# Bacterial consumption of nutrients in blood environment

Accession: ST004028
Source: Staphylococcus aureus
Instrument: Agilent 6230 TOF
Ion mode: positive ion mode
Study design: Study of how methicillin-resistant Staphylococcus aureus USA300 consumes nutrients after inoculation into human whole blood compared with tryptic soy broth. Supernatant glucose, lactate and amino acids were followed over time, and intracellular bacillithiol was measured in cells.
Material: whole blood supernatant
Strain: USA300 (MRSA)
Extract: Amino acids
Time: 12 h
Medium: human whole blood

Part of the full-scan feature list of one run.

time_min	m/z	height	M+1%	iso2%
0.21	144.118	1.0e4	-	-
0.24	556.280	9.4e3	-	-
0.26	164.093	1.4e4	-	-
0.27	540.444	8.0e3	-	-
0.29	365.180	9.8e3	-	-
0.29	364.328	7.0e3	-	-
0.34	408.341	1.1e4	-	-
0.34	260.169	7.6e3	-	-
0.34	371.278	6.8e3	-	-
0.34	355.229	6.5e3	-	-
0.36	397.224	9.5e3	-	-
0.39	540.435	8.4e3	-	-
0.39	221.127	6.5e3	-	-
0.41	369.275	9.3e3	-	-
0.41	452.385	7.5e3	-	-
0.41	488.366	6.8e3	-	-
0.44	430.319	7.9e3	-	-
0.46	517.371	9.4e3	-	-
0.46	459.325	8.7e3	-	-
0.47	133.120	3.2e4	-	-
0.51	174.145	9.7e3	-	-
0.51	356.127	6.7e3	-	-
0.52	167.097	6.7e3	-	-
0.54	174.086	8.2e3	-	-
0.56	260.172	7.2e3	-	-
0.57	149.117	1.1e4	-	-
0.57	136.121	9.5e3	-	-
0.57	459.318	8.4e3	-	-
0.59	458.375	1.1e4	-	-
0.59	369.277	1.0e4	-	-
0.59	580.338	9.9e3	-	-
0.59	142.110	7.3e3	-	-
0.59	323.185	6.9e3	-	-
0.59	426.225	6.8e3	-	-
0.61	360.982	6.7e3	-	-
0.61	407.336	6.7e3	-	-
0.62	164.090	1.5e4	-	-
0.62	413.304	1.3e4	-	-
0.62	151.102	1.2e4	-	-
0.62	522.319	6.7e3	-	-
